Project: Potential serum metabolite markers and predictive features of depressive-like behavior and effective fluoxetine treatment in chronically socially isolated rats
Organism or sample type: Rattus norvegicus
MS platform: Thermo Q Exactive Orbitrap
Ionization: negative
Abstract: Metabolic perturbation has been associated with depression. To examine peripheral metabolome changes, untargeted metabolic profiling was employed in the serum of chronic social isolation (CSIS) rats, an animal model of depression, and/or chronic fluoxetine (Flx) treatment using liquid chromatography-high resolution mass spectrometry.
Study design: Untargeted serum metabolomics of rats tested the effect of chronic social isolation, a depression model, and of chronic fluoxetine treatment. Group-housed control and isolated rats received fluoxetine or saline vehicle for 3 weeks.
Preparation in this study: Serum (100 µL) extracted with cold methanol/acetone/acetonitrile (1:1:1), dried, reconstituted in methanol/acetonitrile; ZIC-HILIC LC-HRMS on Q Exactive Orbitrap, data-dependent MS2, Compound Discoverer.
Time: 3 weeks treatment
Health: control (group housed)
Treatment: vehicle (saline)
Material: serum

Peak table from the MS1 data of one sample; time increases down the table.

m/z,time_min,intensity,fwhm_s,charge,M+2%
580.8664,11.21,1.1e5,39,-,-
80.5428,11.21,1.1e5,36,-,-
240.9292,11.21,1.0e5,49,-,-
88.0970,11.21,9.7e4,23,-,-
164.0727,11.21,8.4e4,19,-,-
76.7659,11.21,7.6e4,20,-,-
292.9867,11.27,5.3e5,52,-,-
428.9614,11.27,4.0e5,49,-,-
262.9760,11.27,3.9e5,39,-,-
384.9612,11.27,3.6e5,39,-,-
306.9190,11.27,3.2e5,49,-,-
112.9793,11.27,3.0e5,42,-,-
88.0988,11.27,2.8e5,23,-,-
780.8843,11.27,2.7e5,16,-,-
180.9653,11.27,2.6e5,29,-,-
248.9471,11.27,2.4e5,42,-,-
862.8536,11.27,2.0e5,39,-,-
68.9953,11.27,2.0e5,16,-,-
112.9949,11.27,2.0e5,42,-,-
112.9769,11.27,1.8e5,16,-,-
316.9727,11.27,1.8e5,42,-,-
76.7670,11.27,1.7e5,16,-,-
387.1145,11.27,1.6e5,13,-,-
113.2338,11.27,1.4e5,39,-,-
112.9970,11.27,1.4e5,36,-,-
535.9290,11.27,1.3e5,26,-,-
147.2275,11.27,1.2e5,36,-,-
164.2242,11.27,7.6e4,42,-,-
148.0449,11.27,7.0e4,29,-,-
84.3203,11.27,4.7e4,16,-,-
191.0496,11.32,5.6e5,13,-,-
360.9741,11.32,5.4e5,49,-,-
814.3811,11.32,4.7e5,10,-,-
835.8996,11.32,4.5e5,10,-,-
74.0249,11.32,4.3e5,19,-,-
123.0627,11.32,4.1e5,13,-,-
84.9912,11.32,3.8e5,49,-,-
127.0025,11.32,3.1e5,49,-,-
112.9996,11.32,2.1e5,39,-,-
698.3888,11.32,1.9e5,39,-,-
714.8443,11.32,1.2e5,49,-,-
248.9397,11.32,1.2e5,36,-,-
112.9714,11.32,1.1e5,32,-,-
444.8913,11.32,8.9e4,49,-,-
171.0284,11.32,8.0e4,23,-,-
112.9682,11.32,6.8e4,32,-,-
113.0197,11.38,3.3e5,36,-,-
316.9632,11.38,2.6e5,36,-,-
564.9367,11.38,2.6e5,45,-,-
753.8524,11.38,1.2e5,42,-,-
208.0549,11.38,1.0e5,133,-,-
108.0079,11.38,8.4e4,45,-,-
293.0486,11.38,6.8e4,29,-,-
512.8780,11.38,6.7e4,45,-,-
182.9779,11.43,5.2e5,42,-,-
384.9556,11.43,3.6e5,33,-,-
112.9805,11.43,3.5e5,39,-,-
733.9164,11.43,2.8e5,13,-,-
112.0531,11.43,2.1e5,13,-,-
319.9553,11.43,7.9e4,42,-,-
836.8904,11.43,7.8e4,23,-,-
68.9954,11.49,1.6e5,19,-,-
130.0885,11.49,1.4e5,36,-,-
685.8657,11.49,1.2e5,36,-,-
95.6531,11.49,6.3e4,26,-,-
73.0296,11.49,5.8e4,42,-,-
596.4073,11.49,5.3e4,26,-,-
113.0120,11.49,5.3e4,29,-,-
738.8884,11.54,5.7e5,39,1,-
663.8934,11.54,5.6e5,33,-,-
799.8688,11.54,5.0e5,33,-,-
861.3493,11.54,4.8e5,33,2,-
629.8996,11.54,4.0e5,36,-,-
496.9490,11.54,3.7e5,49,-,-
112.9738,11.54,2.9e5,23,-,-
452.9484,11.54,2.8e5,29,-,-
833.8623,11.54,2.7e5,33,-,-
180.9658,11.54,2.2e5,26,-,-
732.3837,11.54,2.2e5,23,2,-
588.9465,11.54,2.1e5,23,-,-
726.3769,11.54,2.1e5,19,-,-
84.3216,11.54,1.9e5,19,-,-
712.8936,11.54,1.9e5,36,-,-
69.2123,11.54,1.7e5,19,-,-
523.9173,11.54,1.7e5,33,-,-
746.8867,11.54,1.7e5,33,-,-
700.9115,11.54,1.5e5,45,-,-
787.8475,11.54,1.5e5,13,-,-
555.4058,11.54,1.3e5,39,2,-
130.2307,11.54,1.2e5,39,-,-
455.9302,11.54,1.2e5,36,-,-
248.8559,11.54,7.6e4,42,-,-
181.2210,11.54,6.8e4,29,-,-
331.9670,11.54,6.2e4,26,-,-
113.0258,11.59,2.4e5,85,-,-
595.9057,11.59,2.2e5,26,-,-
894.8416,11.59,2.2e5,33,-,-
76.7671,11.59,1.9e5,16,-,-
800.3695,11.59,1.7e5,39,-,-
766.8790,11.59,1.0e5,29,-,-
209.0672,11.59,8.7e4,134,-,-
113.0040,11.59,7.4e4,45,-,-
848.8673,11.59,7.3e4,16,-,-
73.1012,11.59,6.4e4,20,-,-
89.0152,11.59,5.6e4,42,-,-
91.9750,11.65,2.3e5,19,-,-
766.3763,11.65,2.2e5,33,-,-
719.8596,11.65,1.7e5,36,-,-
678.9002,11.65,1.6e5,45,-,-
610.9118,11.65,8.5e4,23,-,-
618.8771,11.65,6.3e4,29,-,-
203.0180,11.65,4.6e4,26,-,-
616.4195,11.70,5.2e5,10,-,-
152.0607,11.70,5.1e5,10,-,-
242.0294,11.70,4.1e5,10,-,-
820.3816,11.70,3.9e5,13,-,-
112.9544,11.75,2.9e5,42,-,-
310.0163,11.75,2.1e5,10,-,-
455.1020,11.75,1.7e5,16,-,-
112.9765,11.81,8.2e4,16,-,-
396.9975,11.81,6.1e4,13,-,-
178.0518,11.86,4.5e4,42,-,-
263.0384,11.92,5.5e4,59,-,-
126.0321,11.92,4.2e4,76,-,-
141.0206,11.92,3.8e4,33,-,-
189.0889,11.97,4.2e5,13,-,-
89.0221,11.97,3.0e5,19,-,-
325.0631,11.97,2.9e5,13,-,-
131.0725,11.97,1.8e5,160,-,-
393.0505,11.97,1.2e5,13,-,-
89.0155,11.97,5.1e4,29,-,-
303.2328,11.97,3.8e4,26,-,-
135.0312,12.03,4.4e5,13,-,-
230.0396,12.03,3.7e5,10,-,-
101.0730,12.03,3.6e5,13,-,-
214.0471,12.03,3.5e5,10,-,-
74.0249,12.03,2.8e5,10,-,-
109.0420,12.03,2.2e5,13,-,-
205.0180,12.03,1.9e5,13,-,-
162.0499,12.03,7.7e4,76,-,-
98.0257,12.03,6.3e4,16,-,-
173.0939,12.03,5.8e4,23,-,-
138.0207,12.03,5.3e4,26,-,-
221.0672,12.03,4.3e4,19,-,-
82.0302,12.03,4.0e4,23,-,-
387.1144,12.08,2.4e5,16,-,-
166.0353,12.08,1.8e5,10,-,-
92.0351,12.13,5.6e5,26,-,-
75.0090,12.13,4.9e5,26,-,-
272.0863,12.13,4.3e5,16,1,-
299.0971,12.13,2.1e5,13,-,-
307.9976,12.13,2.0e5,13,-,-
261.0225,12.13,1.5e5,32,-,-
73.0296,12.13,4.9e4,110,-,-
218.9638,12.13,1.8e4,106,-,-
240.0105,12.19,5.3e5,13,1,-
284.0986,12.19,5.1e5,13,1,-
267.0209,12.19,2.4e5,13,-,-
176.0307,12.19,2.1e5,13,-,-
105.0335,12.19,1.8e5,10,-,-
161.9950,12.19,1.7e5,13,-,-
95.0259,12.19,1.2e5,10,-,-
311.1096,12.19,9.8e4,10,-,-
216.0242,12.19,9.4e4,13,-,-
280.1036,12.19,6.4e4,29,-,-
111.0214,12.19,6.1e4,16,-,-
201.0888,12.19,5.9e4,10,-,-
72.9932,12.19,4.8e4,29,-,-
175.0258,12.19,1.8e4,23,-,-
198.0026,12.19,1.7e4,20,-,-
209.0555,12.19,1.5e4,26,-,-
134.0008,12.19,1.3e4,30,-,-
147.0504,12.19,1.2e4,20,-,-
145.0994,12.24,4.8e5,13,-,-
235.0672,12.24,3.5e5,10,-,-
106.0407,12.24,3.4e5,13,-,-
199.9700,12.24,3.3e5,13,-,-
89.0220,12.24,3.3e5,13,-,-
171.0420,12.24,1.9e5,13,-,-
147.0310,12.24,1.8e5,16,-,-
133.0156,12.24,1.5e5,13,-,-
203.9605,12.24,8.5e4,13,-,-
256.0917,12.24,8.3e4,13,-,-
262.0543,12.24,7.0e4,13,-,-
250.0935,12.24,7.0e4,20,-,-
96.0100,12.24,6.2e4,126,-,-
159.9713,12.24,6.0e4,13,-,-
176.0209,12.24,4.7e4,36,-,-
322.0757,12.24,3.1e4,13,-,-
128.0730,12.24,2.3e4,16,-,-
102.0208,12.24,2.3e4,20,-,-
160.0626,12.24,1.9e4,40,-,-
157.0517,12.24,1.4e4,110,-,-
189.0137,12.30,2.5e5,16,-,-
86.0001,12.30,2.4e5,29,-,-
247.0937,12.30,1.9e5,10,-,-
176.0573,12.30,5.6e4,10,-,-
163.0259,12.30,4.0e4,80,-,-
318.0807,12.30,1.7e4,23,-,-
102.0572,12.30,1.3e4,30,-,-
